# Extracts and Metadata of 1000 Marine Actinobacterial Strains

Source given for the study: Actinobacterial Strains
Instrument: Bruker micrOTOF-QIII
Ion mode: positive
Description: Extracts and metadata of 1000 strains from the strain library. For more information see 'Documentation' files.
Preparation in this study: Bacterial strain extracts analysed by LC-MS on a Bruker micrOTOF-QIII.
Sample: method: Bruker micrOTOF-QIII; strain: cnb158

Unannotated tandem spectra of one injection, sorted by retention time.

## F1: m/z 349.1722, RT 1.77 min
mz: 271.1178 285.1317 286.1109 289.1285 300.1470 301.1278 302.1332 303.1348 316.1362 317.1487 318.1583 319.1671 331.1291 332.1369 347.1656 349.1765
Abundance: 4 4 4 3 3 10 7 8 12 6 8 5 9 5 5 100

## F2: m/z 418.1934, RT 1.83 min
mz: 183.1101 206.0800 257.1001 259.1033 272.1082 273.1216 285.1216 301.1269 311.1078 314.1241 315.1346 316.1395 319.1311 329.1487 369.1666 370.1758 371.1774 390.2035 400.1851 401.1848 418.1977
Abundance: 17 4 4 4 6 5 5 5 4 4 4 3 6 3 8 12 5 3 30 7 100

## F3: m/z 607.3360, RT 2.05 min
mz: 243.1346 267.1291 307.2113 308.2106 350.1928 361.2347 362.2524 365.2133 407.2258 507.3262 508.3239 563.3480 565.3214 589.3379 607.3427
Abundance: 2 2 6 2 2 2 2 2 3 5 2 3 1 1 100

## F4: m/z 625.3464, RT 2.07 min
mz: 223.1049 283.1272 323.2057 365.2164 366.2161 383.2264 393.2077 423.2255 465.2285 483.2443 523.3127 565.3302 566.3333 623.3373 625.3525
Abundance: 3 3 3 12 3 3 2 3 3 3 3 4 2 59 100

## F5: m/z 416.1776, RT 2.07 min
mz: 206.0810 258.0986 261.1203 276.1096 280.1155 284.0938 287.1310 297.1262 300.1055 314.1270 315.1384 317.1353 327.1283 358.1737 359.1782 386.1713 387.1721 388.1869 389.1853 398.1752 416.1812
Abundance: 4 6 4 4 6 5 4 8 4 4 7 5 5 15 6 25 5 100 30 8 90

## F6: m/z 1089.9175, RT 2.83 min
mz: 188.0682 205.0968 352.1668 353.1680 804.2722 804.7824 818.2839 853.8167 854.3159 867.8148 877.8124 903.3425 903.8513 904.3346 917.3423 917.8436 918.3405 927.3445 944.3290 945.3470 958.8545 976.8851 979.8643 985.8537 993.8681 994.3600 994.8638 1029.3940 1029.8909 1043.3916 1043.8929 1044.3934 1078.9276 1079.4304 1083.9193 1084.4200
Abundance: 42 28 100 19 9 10 10 19 16 14 11 17 12 10 23 16 18 10 14 11 11 12 12 10 30 34 18 13 11 21 32 17 18 19 11 19

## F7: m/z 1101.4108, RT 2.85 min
mz: 880.3740 937.3442 937.8382 1007.8708 1010.8760 1011.3769 1011.8768 1094.9180 1101.4148
Abundance: 6 9 9 5 17 11 6 6 100

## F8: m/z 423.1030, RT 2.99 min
mz: 294.0493 295.0620 296.0622 322.0478 323.0558 324.0569 325.0613 363.0886 391.0756
Abundance: 7 21 6 100 69 21 5 9 5

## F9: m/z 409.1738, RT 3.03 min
mz: 333.0768 361.0746 365.1003 376.0937 377.0961 406.1470 409.1756
Abundance: 6 6 5 14 7 3 100

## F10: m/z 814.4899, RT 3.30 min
mz: 191.0694 271.1088 272.1146 289.1196 310.2749 327.1359 328.1379 345.1453 416.1831 487.2181 488.2210 740.4614 796.4877 797.4913 798.4937 814.4974
Abundance: 3 39 7 4 11 53 10 11 5 10 3 4 100 54 13 32

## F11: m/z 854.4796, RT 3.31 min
mz: 327.1315 345.1450 420.3208 421.3068 422.3083 446.3345 447.3392 448.3446 474.3283 492.3386 493.3419 494.3504 818.4678 836.4807 837.4703 852.4581 854.4886
Abundance: 5 8 5 15 4 9 6 4 5 100 27 4 4 7 5 6 50

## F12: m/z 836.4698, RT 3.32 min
mz: 271.1107 272.1140 310.2730 311.2723 327.1352 328.1389 345.1457 416.1809 421.3016 422.3091 446.3344 448.3474 474.3306 487.2241 492.3394 493.3422 494.3447 796.4865 797.4874 798.4893 799.4957 814.4930 815.5019 816.4989 817.5083 818.4694 819.4743 836.4769
Abundance: 25 9 7 4 40 11 7 4 21 5 9 3 9 7 100 24 5 51 43 16 4 27 19 10 4 7 6 58

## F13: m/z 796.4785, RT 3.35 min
mz: 258.1044 271.1093 272.1095 277.2227 289.1588 310.2746 315.1408 327.1342 328.1394 329.1451 345.1407 346.1443 381.3097 416.1811 417.1805 469.2083 487.2201 488.2277 740.4648 796.4840
Abundance: 4 27 7 5 4 8 5 45 10 6 6 4 5 26 9 5 24 10 5 100

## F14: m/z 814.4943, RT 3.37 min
mz: 191.0662 243.1114 257.1302 258.1256 271.1104 296.1292 310.2759 311.2819 313.1538 314.1524 327.1361 328.1478 329.1548 345.1591 346.1520 416.1823 487.2257 726.4814 782.5016 783.5087 784.5109 796.4865 797.4914 798.4995 799.4907 812.4866
Abundance: 4 5 12 5 34 4 19 6 14 7 53 12 5 10 6 9 9 6 25 16 10 100 50 20 5 6

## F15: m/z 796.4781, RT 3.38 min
mz: 258.0999 271.1083 272.1129 310.2738 327.1343 328.1383 329.1490 381.3083 416.1775 487.2180 488.2149 740.4619 796.4880
Abundance: 5 42 13 13 55 17 9 6 8 12 8 5 100

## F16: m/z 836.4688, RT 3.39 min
mz: 271.1090 327.1358 328.1465 420.3125 421.3036 422.2994 446.3341 447.3431 492.3393 493.3424 494.3453 788.4565 796.4914 797.4873 814.4929 818.4699 836.4796
Abundance: 6 16 5 8 16 7 14 9 100 24 6 5 8 4 4 11 74

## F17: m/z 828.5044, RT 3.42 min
mz: 191.0716 257.0938 258.1007 271.1091 272.1118 309.1209 310.2769 311.1136 312.1185 313.1191 314.1294 315.1346 327.1346 328.1404 329.1443 341.1504 342.1446 345.1440 359.1591 360.1599 416.1811 431.1989 487.2191 778.4711 779.4711 793.4739 796.4858 797.4888 798.4934 810.5040 811.5034 812.5027 828.5106
Abundance: 5 3 4 27 9 11 16 4 3 16 6 3 52 18 4 30 6 4 8 4 4 5 7 4 5 5 100 58 15 42 23 6 26

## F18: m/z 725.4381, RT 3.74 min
mz: 375.2993 421.3041 446.3299 492.3428 707.4438 725.4464
Abundance: 4 5 17 5 5 100

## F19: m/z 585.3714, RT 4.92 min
mz: 584.3594 585.3772
Abundance: 5 100

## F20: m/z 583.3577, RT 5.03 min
mz: 226.9529 368.3570 401.2017 415.1696 583.3633
Abundance: 2 2 2 2 100

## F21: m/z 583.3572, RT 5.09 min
mz: 583.3614
Abundance: 100

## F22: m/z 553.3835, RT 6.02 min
mz: 263.1992 313.1838 314.1859 315.1806 553.3914
Abundance: 4 100 14 4 38

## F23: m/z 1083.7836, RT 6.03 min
mz: 313.1834 314.1859 553.3925 554.3951 555.3919
Abundance: 46 6 100 29 9

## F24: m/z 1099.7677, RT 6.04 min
mz: 313.1826 314.1852 553.3911 554.3934 555.3901 569.3796
Abundance: 37 5 100 27 9 6

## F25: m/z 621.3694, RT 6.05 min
mz: 263.1981 313.1810 314.1828 553.3879 554.3941 555.3981
Abundance: 4 69 14 100 28 11

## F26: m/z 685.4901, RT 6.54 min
mz: 617.5098 618.5115 619.5222
Abundance: 100 55 12

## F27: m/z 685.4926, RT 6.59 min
mz: 617.2471 618.2498 619.2540
Abundance: 100 46 10

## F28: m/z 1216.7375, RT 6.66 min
mz: 226.8517 1213.2074 1215.2286
Abundance: 4 3 100

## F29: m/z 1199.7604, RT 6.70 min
mz: 226.9526 1197.7637 1199.7778
Abundance: 3 10 100

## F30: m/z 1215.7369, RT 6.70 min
mz: 226.9491 362.9237 430.9181 634.8821 1213.7356 1215.7507
Abundance: 7 4 3 3 4 100

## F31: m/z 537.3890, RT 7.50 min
mz: 369.2079 537.3956
Abundance: 1 100

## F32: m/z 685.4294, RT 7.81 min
mz: 685.4412
Abundance: 100

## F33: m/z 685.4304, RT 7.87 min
mz: 685.4410
Abundance: 100

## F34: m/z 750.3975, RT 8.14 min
mz: 693.0505 694.0592 695.0535 709.0773 710.0808 711.0758 712.0779
Abundance: 10 7 5 100 52 52 13

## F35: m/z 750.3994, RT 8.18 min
mz: 693.3481 694.3546 695.3467 709.3803 710.3837 711.3788 712.3823
Abundance: 11 4 4 100 47 43 12

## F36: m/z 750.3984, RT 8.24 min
mz: 693.0544 694.0594 695.0516 709.0789 710.0809 711.0778 712.0804
Abundance: 11 4 4 100 50 49 12

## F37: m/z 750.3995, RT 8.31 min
mz: 693.0512 694.0535 709.0777 710.0814 711.0775 712.0782
Abundance: 8 5 100 39 49 10

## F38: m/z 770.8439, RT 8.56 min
mz: 158.9607 226.9496 294.9373 362.9285 363.9283 430.9117 498.9097 566.8870
Abundance: 8 100 15 59 5 29 7 7

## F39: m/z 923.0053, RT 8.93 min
mz: 677.9727 789.9849 923.0108
Abundance: 27 52 100
